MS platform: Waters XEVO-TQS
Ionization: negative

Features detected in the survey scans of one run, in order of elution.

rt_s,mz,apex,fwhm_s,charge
208,310.736,2.0e6,96,-
208,218.978,2.0e6,71,-
208,310.608,1.7e6,27,-
208,296.777,1.5e6,18,-
208,297.354,1.3e6,29,-
208,235.115,1.3e6,18,-
208,335.067,1.2e6,8,-
210,311.568,1.8e6,39,-
210,283.651,1.6e6,31,-
212,313.809,1.6e6,71,-
212,340.830,1.2e6,16,-
214,94.425,2.9e6,20,-
214,168.582,1.8e6,53,-
214,134.962,1.7e6,29,-
214,314.066,1.5e6,24,-
214,132.657,1.2e6,8,-
214,207.196,1.2e6,18,-
216,146.937,3.3e6,71,-
216,205.723,1.9e6,10,-
216,147.322,1.8e6,16,-
216,283.459,1.7e6,86,-
216,169.351,1.6e6,22,-
216,296.649,1.6e6,14,-
216,116.903,1.4e6,14,-
216,339.037,1.3e6,20,-
218,173.001,4.8e6,190,-
218,147.130,2.9e6,20,-
218,310.672,2.7e6,47,-
218,325.591,2.5e6,31,-
218,334.811,1.6e6,41,-
218,97.178,1.5e6,20,-
218,96.666,1.5e6,20,-
220,313.874,2.8e6,31,-
220,310.800,2.3e6,37,-
220,314.130,1.7e6,37,-
220,135.218,1.4e6,18,-
220,326.167,1.3e6,14,-
222,325.719,2.1e6,12,-
222,194.709,1.7e6,18,-
222,311.440,1.7e6,27,-
222,203.674,1.6e6,18,-
224,154.686,2.3e6,67,-
224,232.745,2.0e6,20,-
224,283.139,1.8e6,39,-
224,294.857,1.2e6,18,-
226,407.354,3.9e6,8,-
226,407.290,2.5e6,8,-
226,313.681,2.5e6,96,-
226,154.558,2.2e6,18,-
226,297.034,1.6e6,24,-
228,147.194,3.3e6,37,-
228,95.385,2.0e6,80,-
228,313.617,1.8e6,37,-
228,335.259,1.3e6,16,-
230,147.001,3.2e6,51,-
230,311.376,2.5e6,98,-
230,203.866,1.9e6,33,-
230,205.787,1.8e6,20,-
230,339.357,1.1e6,22,-
232,324.630,2.2e6,27,-
232,292.808,1.6e6,27,-
232,255.157,1.5e6,16,-
232,339.165,1.5e6,35,-
232,255.413,1.3e6,22,-
232,203.482,1.0e6,22,-
235,172.552,3.9e6,22,-
235,297.482,2.2e6,31,-
235,313.745,2.0e6,24,-
235,292.744,1.8e6,12,-
235,203.994,1.3e6,22,-
235,255.541,1.3e6,16,-
237,282.947,2.0e6,43,-
237,314.322,1.8e6,43,-
237,135.026,1.8e6,18,-
237,134.706,1.7e6,39,-
237,205.659,1.7e6,43,-
239,155.198,2.2e6,61,-
239,155.262,2.1e6,31,-
239,218.850,2.0e6,73,-
239,137.139,1.7e6,14,-
239,206.171,1.6e6,12,-
241,314.002,2.7e6,20,-
241,194.901,2.4e6,33,-
241,218.978,2.2e6,47,-
241,835.078,1.9e6,16,-
241,283.139,1.9e6,22,-
241,123.883,1.5e6,18,-
241,97.114,1.2e6,20,-
241,255.029,1.2e6,22,-
241,219.298,1.0e6,20,-
243,232.938,2.0e6,10,-
243,255.285,1.9e6,16,-
243,338.909,1.6e6,14,-
245,255.093,2.4e6,20,-
245,155.134,2.2e6,57,-
245,96.730,2.0e6,51,-
245,194.773,1.7e6,29,-
245,203.546,1.1e6,18,-
247,94.937,6.1e6,106,-
247,172.680,4.2e6,27,-
247,154.814,2.2e6,29,-
247,218.786,1.4e6,27,-
247,233.002,1.1e6,10,-
249,313.553,1.9e6,84,-
249,195.157,1.9e6,29,-
249,194.645,1.8e6,39,-
251,146.745,2.5e6,39,-
251,194.837,2.4e6,31,-
251,147.258,2.3e6,104,-
251,232.809,2.0e6,43,-
251,254.965,1.6e6,16,-
251,254.901,1.4e6,22,-
251,96.538,1.1e6,29,-
253,311.504,2.3e6,24,-
253,232.745,1.1e6,18,-
255,334.811,2.3e6,27,-
255,219.362,1.6e6,31,-
257,296.906,6.5e6,10,-
257,297.354,2.5e6,16,-
257,283.395,2.2e6,47,-
257,219.106,2.1e6,73,-
257,594.622,2.0e6,10,-
257,314.194,1.9e6,20,-
257,293.192,1.8e6,18,-
257,283.331,1.8e6,57,-
257,154.750,1.6e6,69,-
257,297.546,1.2e6,27,-
259,296.457,6.4e6,10,-
259,296.777,6.4e6,8,-
259,296.329,6.3e6,8,-
259,296.970,6.0e6,8,-
259,297.098,5.4e6,8,-
259,297.034,5.4e6,8,-
259,296.713,4.9e6,8,-
259,296.393,4.6e6,8,-
259,296.841,4.5e6,8,-
259,296.649,4.4e6,10,-
259,296.585,4.1e6,14,-
259,297.226,3.5e6,12,-
259,296.521,3.4e6,8,-
259,296.137,3.3e6,10,-
259,297.418,3.3e6,8,-
259,594.686,3.2e6,14,-
259,297.290,2.7e6,29,-
259,297.610,2.6e6,20,-
259,195.093,2.4e6,33,-
259,334.939,2.1e6,27,-
259,283.587,1.8e6,41,-
259,593.790,1.8e6,12,-
259,297.482,1.7e6,8,-
259,191.187,1.2e6,12,-
259,282.755,1.0e6,14,-
261,297.162,4.3e6,12,-
261,311.632,2.5e6,14,-
261,282.883,1.8e6,27,-
261,283.203,1.6e6,43,-
261,97.178,1.4e6,27,-
261,312.721,1.3e6,20,-
261,297.994,1.3e6,14,-
265,219.170,2.6e6,37,-
265,146.489,2.0e6,37,-
265,334.875,1.9e6,29,-
265,154.558,1.7e6,18,-
265,96.986,1.6e6,12,-
265,311.568,1.5e6,27,-
267,313.874,2.0e6,35,-
267,233.002,1.3e6,12,-
269,94.873,6.2e6,39,-
269,234.795,1.7e6,49,-
271,173.385,2.5e6,43,-
271,334.619,1.8e6,24,-
271,206.235,1.4e6,24,-
271,123.883,1.3e6,16,-
273,172.937,4.4e6,22,-
273,60.418,2.3e6,53,-
273,219.426,1.2e6,20,-
275,325.207,2.6e6,16,-
275,283.651,2.4e6,14,-
275,213.087,2.1e6,22,-
275,203.546,1.4e6,18,-
275,235.115,1.3e6,27,-
275,255.029,1.2e6,12,-
277,338.973,2.0e6,33,-
277,218.786,1.8e6,22,-
277,314.002,1.6e6,10,-
277,283.139,1.2e6,12,-
279,515.684,2.9e7,8,-
279,515.940,2.3e7,10,-
279,516.004,2.0e7,10,-
279,516.068,1.7e7,10,-
279,516.196,1.6e7,10,-
279,516.132,1.4e7,8,-
279,516.388,1.3e7,10,-
279,516.644,1.2e7,10,-
279,516.580,1.0e7,8,-
279,517.284,2.9e6,12,-
279,339.229,1.8e6,27,-
279,235.243,1.1e6,16,-
281,515.619,3.0e7,6,-
281,515.876,2.9e7,6,-
